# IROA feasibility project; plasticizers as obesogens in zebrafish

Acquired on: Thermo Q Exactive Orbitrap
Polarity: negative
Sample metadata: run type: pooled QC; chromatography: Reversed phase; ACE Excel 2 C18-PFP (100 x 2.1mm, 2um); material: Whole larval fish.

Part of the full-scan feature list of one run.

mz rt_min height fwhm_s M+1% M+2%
497.139 12.77 2.0e4 3 24 -
193.160 12.77 1.4e4 2 - -
565.126 12.77 1.1e4 2 - -
197.963 12.77 3.9e4 198 - -
87.008 12.77 1.5e4 53 - -
92.007 12.78 5.9e4 16 - -
90.999 12.78 1.7e4 4 - -
140.986 12.78 4.6e4 367 - -
321.174 12.78 1.4e4 3 - -
227.071 12.78 1.0e4 3 - -
92.025 12.79 2.6e4 2 - -
383.241 12.79 2.3e4 2 - -
349.055 12.80 2.4e4 3 24 47
91.022 12.80 3.8e4 3 - -
297.048 12.80 1.9e4 3 - -
359.083 12.80 1.8e4 3 35 -
82.971 12.80 1.2e4 8 - -
316.076 12.80 1.0e4 3 - -
183.139 12.82 1.1e4 2 - -
305.176 12.82 1.2e4 2 - -
92.025 12.84 2.4e4 6 - -
83.036 12.85 1.5e4 53 - -
335.052 12.85 3.9e4 3 19 -
309.175 12.87 6.9e4 3 16 -
249.149 12.91 3.4e4 3 22 -
394.890 12.92 1.1e4 133 - -
90.999 12.93 1.4e4 5 - -
249.113 12.94 4.9e4 3 19 -
263.165 12.96 5.3e4 3 19 -
383.241 12.96 7.8e4 3 25 5
92.007 12.96 5.4e4 63 - -
351.230 12.96 2.1e4 3 - -
451.230 12.97 1.6e4 3 - -
92.025 12.97 3.0e4 8 - -
285.206 12.98 2.0e4 2 - -
91.030 12.98 1.2e4 28 - -
295.156 13.00 9.0e4 3 21 -
363.143 13.00 1.2e4 2 - -
353.199 13.00 4.4e4 2 20 -
243.196 13.03 1.7e4 3 - -
311.169 13.05 5.6e4 12 23 -
112.989 13.06 2.4e4 3 - -
92.025 13.07 3.0e4 7 - -
397.225 13.07 2.4e4 2 21 -
233.155 13.10 1.8e4 3 14 -
421.227 13.11 2.0e4 3 23 -
313.239 13.11 1.7e4 3 22 -
441.253 13.11 1.2e4 3 16 -
112.989 13.13 2.7e4 5 - -
271.229 13.13 1.3e4 5 - -
269.131 13.14 3.7e4 47 - -
361.163 13.15 3.9e4 3 24 -
92.025 13.15 3.1e4 1 - -
224.093 13.18 6.8e4 3 14 -
112.998 13.20 3.2e4 3 - -
90.999 13.20 1.6e4 23 - -
266.104 13.20 1.5e4 3 - -
223.134 13.20 1.2e4 3 - -
371.245 13.20 1.2e4 3 - -
93.008 13.22 2.6e4 38 - -
311.169 13.22 5.6e4 5 23 -
112.989 13.22 2.5e4 5 - -
91.029 13.23 1.1e4 4 - -
413.154 13.24 2.5e4 2 - -
345.169 13.25 5.9e4 2 24 -
367.151 13.25 1.3e4 2 - -
239.068 13.27 2.7e4 3 9 -
347.199 13.27 1.0e4 3 - -
100.961 13.27 2.5e4 57 - -
82.971 13.27 1.2e4 30 - -
313.239 13.28 2.1e4 3 24 -
92.025 13.29 3.0e4 11 - -
326.902 13.30 1.0e4 22 - -
271.228 13.32 1.6e4 4 25 -
271.229 13.39 1.2e4 2 - -
94.925 13.40 1.1e4 39 - -
112.989 13.40 2.7e4 4 - -
91.030 13.41 1.4e4 19 - -
325.185 13.43 5.5e4 14 - -
84.990 13.45 1.2e4 11 - -
299.223 13.45 1.2e4 2 - -
96.960 13.48 1.9e4 52 - -
271.229 13.51 1.2e4 2 - -
293.179 13.52 7.2e4 3 19 -
90.999 13.52 1.6e4 10 - -
112.989 13.53 2.8e4 9 - -
112.998 13.54 3.5e4 5 - -
413.118 13.54 1.0e4 2 - -
345.133 13.55 4.7e4 3 21 -
326.187 13.55 1.1e4 13 - -
224.141 13.56 1.1e4 3 - -
87.008 13.57 1.3e4 25 - -
91.029 13.61 1.4e4 3 - -
247.134 13.62 1.1e4 2 - -
93.008 13.62 2.2e4 15 - -
229.009 13.62 1.6e4 3 - -
92.025 13.63 3.2e4 15 - -
269.213 13.63 1.2e4 2 - -
271.228 13.63 1.1e4 3 - -
83.036 13.64 1.3e4 9 - -
90.998 13.64 1.3e4 2 - -
89.024 13.65 1.4e4 11 - -
84.990 13.65 1.1e4 46 - -
259.037 13.65 4.2e4 3 16 -
89.024 13.69 1.5e4 6 - -
282.098 13.69 1.1e4 3 - -
256.098 13.70 1.1e4 2 13 -
313.239 13.71 1.1e4 3 - -
578.867 13.73 1.4e4 60 - -
419.303 13.74 1.1e4 2 16 -
325.184 13.75 5.9e4 6 23 -
92.025 13.76 3.1e4 9 - -
271.228 13.78 1.7e4 3 - -
222.077 13.78 1.3e4 3 - -
107.036 13.80 1.2e4 5 - -
89.024 13.81 1.4e4 32 - -
92.025 13.82 3.0e4 3 - -
337.206 13.82 3.0e4 3 16 -
90.998 13.85 1.6e4 5 - -
92.928 13.86 1.5e4 104 - -
92.025 13.88 2.8e4 5 - -
83.036 13.89 1.4e4 38 - -
433.104 13.90 1.5e4 3 42 31
387.098 13.90 1.4e4 3 34 27
166.040 13.91 3.7e4 3 9 -
423.074 13.91 3.1e4 3 40 57
211.046 13.91 2.6e4 2 - -
167.038 13.91 2.9e4 3 - -
297.244 13.92 1.8e4 3 - -
313.239 13.92 1.5e4 3 - -
339.199 13.93 2.4e4 15 31 -
381.232 13.93 2.2e4 3 21 -
233.155 13.93 1.5e4 3 16 -
578.868 13.93 1.4e4 26 - -
271.229 13.97 1.9e4 2 22 -
82.971 13.97 1.2e4 42 - -
257.131 13.97 3.9e4 3 - -
92.007 13.99 4.8e4 3 - -
92.025 13.99 3.5e4 9 - -
259.128 13.99 1.2e4 3 - -
93.008 13.99 2.1e4 14 - -
425.257 13.99 1.2e4 3 - -
307.194 14.01 1.7e4 4 - -
291.159 14.02 1.7e4 4 13 -
82.971 14.04 1.1e4 8 - -
297.244 14.05 1.3e4 2 - -
729.178 14.06 1.3e4 9 - -
92.025 14.08 2.9e4 1 - -
92.025 14.12 3.6e4 3 - -
92.007 14.13 4.9e4 14 - -
112.989 14.13 2.7e4 4 - -
239.059 14.14 3.1e4 27 - -
247.171 14.14 2.2e4 3 19 -
361.205 14.16 4.9e4 3 19 -
92.025 14.16 3.3e4 3 - -
120.996 14.16 2.7e4 3 - -
299.260 14.17 3.0e4 5 18 -
269.213 14.17 1.2e4 3 - -
90.999 14.18 1.4e4 7 - -
92.025 14.20 3.2e4 3 - -
271.229 14.20 3.2e4 3 22 -
291.159 14.21 1.4e4 7 - -
93.008 14.22 2.2e4 48 - -
90.999 14.23 1.4e4 14 - -
265.127 14.24 1.4e4 2 - -
112.989 14.26 2.2e4 2 - -
299.260 14.27 7.8e4 3 20 -
339.199 14.28 1.7e4 7 28 -
92.025 14.28 3.3e4 4 - -
351.221 14.28 1.1e4 3 - -
87.008 14.29 1.2e4 23 - -
235.170 14.30 7.3e4 3 18 -
114.990 14.31 2.1e4 157 - -
269.212 14.32 1.3e4 2 - -
299.260 14.35 4.8e4 3 22 -
136.051 14.35 1.5e4 2 - -
131.036 14.35 1.3e4 2 - -
122.036 14.35 1.3e4 2 - -
124.052 14.35 1.2e4 3 - -
132.057 14.35 1.1e4 3 - -
148.052 14.35 1.1e4 2 - -
133.052 14.35 1.0e4 3 - -
107.044 14.35 1.0e4 2 - -
163.063 14.35 1.0e4 1 - -
112.989 14.37 2.5e4 3 - -
291.159 14.38 1.2e4 4 20 -
92.025 14.39 3.5e4 3 - -
89.024 14.40 1.6e4 6 - -
87.008 14.41 1.2e4 35 - -
122.036 14.42 1.1e4 1 - -
367.247 14.46 2.3e4 3 18 -
321.209 14.48 1.3e4 4 14 -
288.941 14.51 1.8e4 3 - -
286.944 14.51 2.1e4 3 - -
269.213 14.52 1.3e4 3 - -
90.999 14.53 1.4e4 8 - -
84.990 14.53 1.0e4 67 - -
92.025 14.53 4.1e4 7 - -
89.024 14.53 1.5e4 72 - -
94.980 14.54 1.1e4 125 - -
249.186 14.57 1.7e4 3 11 -
92.007 14.59 4.9e4 40 - -
367.247 14.59 1.9e4 2 - -
277.145 14.61 3.0e4 3 20 -
295.228 14.61 2.1e4 3 22 -
459.162 14.65 1.9e4 3 25 -
535.179 14.68 1.1e4 22 - -
112.989 14.69 2.9e4 2 - -
96.960 14.69 1.2e4 43 - -
92.928 14.70 1.5e4 29 - -
92.025 14.73 4.7e4 4 - -
299.260 14.73 3.7e4 3 23 -
297.244 14.73 1.9e4 8 - -
535.163 14.75 1.1e4 3 - -
877.220 14.75 1.3e4 26 - -
297.186 14.77 1.2e4 2 19 -
269.212 14.81 1.5e4 3 - -
224.028 14.81 1.1e4 3 - -
112.989 14.82 2.6e4 2 - -
223.028 14.82 7.6e4 3 - -
241.055 14.82 5.3e4 3 13 -
497.092 14.82 2.6e4 3 46 66
285.065 14.82 1.3e4 3 - -
211.046 14.82 1.2e4 3 - -
166.040 14.82 1.2e4 3 - -
94.925 14.82 1.1e4 16 - -
240.059 14.83 9.3e4 3 - -
507.122 14.83 2.7e4 2 41 27
82.971 14.83 1.3e4 40 - -
167.038 14.83 1.2e4 4 - -
83.036 14.83 1.1e4 18 - -
311.201 14.84 3.6e4 2 25 -
345.185 14.84 3.0e4 3 23 -
90.999 14.86 1.4e4 3 - -
299.260 14.89 1.7e4 3 26 -
163.063 14.90 1.4e4 2 - -
121.052 14.90 1.3e4 2 - -
148.052 14.90 1.1e4 2 - -
92.025 14.90 5.5e4 5 - -
90.999 14.93 1.2e4 22 - -
92.007 14.94 3.8e4 15 - -
249.149 14.96 1.7e4 3 14 -
803.562 14.96 1.1e4 92 - -
297.244 14.97 2.7e4 3 26 -
82.971 14.97 1.1e4 11 - -
92.025 14.99 6.0e4 3 - -
94.925 15.00 1.2e4 6 - -
828.578 15.01 1.8e4 120 - -
758.049 15.03 3.6e4 3 46 25
741.059 15.03 1.8e4 2 33 -
92.025 15.08 6.1e4 7 - -
297.244 15.08 2.9e4 3 25 -
299.260 15.08 1.2e4 3 33 -
879.592 15.08 1.1e4 50 - -
271.229 15.09 3.4e4 3 16 -
220.853 15.09 1.1e4 68 - -
94.925 15.11 1.2e4 13 - -
110.036 15.11 1.8e4 19 - -
269.213 15.14 2.6e4 3 16 -
92.025 15.16 6.5e4 3 - -
92.928 15.19 1.9e4 49 - -
344.280 15.19 1.2e4 3 - -
816.573 15.20 1.0e4 58 - -
264.161 15.21 1.1e4 4 - -
172.868 15.22 1.1e4 71 - -
170.871 15.23 1.6e4 141 - -
148.052 15.24 1.8e4 5 - -
611.160 15.24 3.7e4 4 37 20
297.244 15.24 1.1e4 3 - -
83.036 15.26 1.2e4 13 - -
878.590 15.27 1.9e4 95 - -
92.025 15.29 6.5e4 8 - -
112.989 15.29 2.1e4 2 - -
802.558 15.30 1.8e4 172 - -
299.260 15.32 1.1e4 3 - -
83.024 15.33 7.3e4 16 - -
90.009 15.33 1.1e4 1 - -
94.925 15.33 1.1e4 5 - -
83.036 15.37 1.1e4 23 - -
94.925 15.40 1.1e4 7 - -
92.025 15.41 6.4e4 6 - -
180.900 15.44 1.7e4 314 - -
855.658 15.44 1.1e4 51 55 -
220.147 15.45 2.6e4 3 23 -
112.989 15.45 2.6e4 4 - -
92.025 15.47 6.4e4 4 - -
93.020 15.48 1.2e4 15 - -
82.971 15.50 1.2e4 32 - -
175.063 15.51 1.1e4 1 - -
186.079 15.51 1.1e4 4 - -
92.007 15.54 4.2e4 34 - -
94.925 15.56 1.3e4 11 - -
92.025 15.58 5.9e4 3 - -
829.642 15.58 1.4e4 111 - -
90.999 15.61 1.0e4 3 - -
110.036 15.63 2.6e4 26 - -
92.025 15.66 6.2e4 2 - -
951.238 15.66 1.1e4 23 - -
166.040 15.66 1.1e4 5 - -
240.059 15.67 9.4e4 3 - -
285.065 15.67 1.1e4 3 - -
223.028 15.68 7.3e4 3 - -
581.138 15.68 5.1e4 3 46 38
241.055 15.68 4.8e4 3 14 -
91.022 15.68 3.5e4 3 - -
571.112 15.68 2.4e4 3 58 89
297.047 15.68 1.8e4 4 - -
224.028 15.68 1.2e4 3 - -
92.025 15.70 7.0e4 2 - -
186.078 15.71 1.2e4 2 - -
92.928 15.77 1.8e4 30 - -
150.067 15.78 1.2e4 3 - -
135.031 15.78 1.0e4 1 - -
952.240 15.78 1.2e4 27 - -
227.202 15.79 5.1e4 3 13 -
109.041 15.80 6.4e4 48 7 -
122.036 15.80 3.4e4 2 - -
124.052 15.80 2.5e4 8 - -
163.063 15.80 2.4e4 3 - -
295.189 15.80 1.7e4 3 - -
149.047 15.80 1.5e4 7 - -
159.067 15.80 1.5e4 3 - -
186.078 15.80 1.3e4 1 - -
104.025 15.80 1.1e4 1 - -
175.062 15.80 1.0e4 3 - -
144.057 15.80 1.0e4 2 - -
136.051 15.80 3.2e4 8 - -
125.036 15.81 1.1e4 4 - -
83.036 15.84 1.1e4 15 - -
82.971 15.86 1.0e4 25 - -
90.009 15.86 1.2e4 1 - -
95.025 15.86 1.2e4 2 - -
104.025 15.86 1.1e4 1 - -
893.408 15.89 1.3e4 67 - -
92.025 15.95 7.7e4 20 - -
90.009 15.95 1.6e4 1 - -
95.025 15.95 1.1e4 2 - -
89.024 15.96 1.4e4 21 - -
457.184 15.99 3.8e4 5 32 -
90.009 16.02 1.2e4 2 - -
445.177 16.04 1.3e4 91 - -
89.024 16.05 1.4e4 14 - -
365.246 16.07 2.0e4 3 12 29
253.217 16.08 3.0e4 3 20 -
375.275 16.08 1.4e4 4 - -
92.007 16.08 3.5e4 2 - -
92.025 16.09 7.3e4 9 - -
159.067 16.11 1.5e4 6 - -
455.206 16.13 2.0e4 80 - -
83.036 16.13 1.1e4 9 - -
90.998 16.13 1.1e4 14 - -
186.079 16.14 1.1e4 2 - -
134.072 16.14 1.1e4 4 - -
175.062 16.14 1.0e4 2 - -
386.197 16.19 3.1e4 3 - -
523.155 16.20 2.2e4 5 - -
104.025 16.20 1.1e4 1 - -
550.171 16.22 1.1e4 5 - -
279.233 16.23 2.4e4 3 20 -
525.151 16.25 1.1e4 5 - -
92.025 16.26 7.2e4 3 - -
112.989 16.26 2.8e4 3 - -
145.052 16.29 5.3e4 8 - -
186.078 16.29 1.8e4 3 - -
107.025 16.29 1.7e4 8 - -
171.067 16.29 1.6e4 6 - -
104.025 16.29 1.4e4 1 - -
150.067 16.29 1.3e4 1 - -
90.009 16.29 1.2e4 1 - -
172.063 16.29 1.1e4 8 - -
123.902 16.29 1.0e4 15 - -
95.025 16.29 1.0e4 10 - -
407.204 16.30 1.3e4 6 16 -
107.036 16.32 7.2e4 54 - -
283.263 16.34 5.1e4 8 24 -
351.252 16.36 1.1e4 8 - -
90.009 16.38 1.3e4 1 - -
110.036 16.39 3.3e4 26 - -
132.057 16.39 3.3e4 1 - -
121.052 16.39 2.8e4 40 - -
108.020 16.39 1.4e4 8 - -
134.036 16.41 2.8e4 33 - -
123.056 16.41 1.5e4 13 - -
92.025 16.43 7.6e4 15 - -
83.036 16.45 1.2e4 11 - -
500.213 16.47 1.3e4 40 - -
125.036 16.48 1.0e4 1 - -
131.036 16.56 4.4e4 3 - -
107.044 16.56 3.9e4 1 - -
157.052 16.56 3.3e4 2 - -
148.052 16.56 2.5e4 1 - -
186.078 16.56 1.3e4 1 - -
147.067 16.56 1.2e4 2 - -
121.041 16.56 1.2e4 1 - -
134.072 16.56 1.2e4 1 - -
92.025 16.57 8.1e4 6 - -
499.211 16.59 3.3e4 158 - -
142.982 16.61 1.0e4 57 - -
83.036 16.65 1.1e4 8 - -
107.044 16.66 1.1e4 2 - -
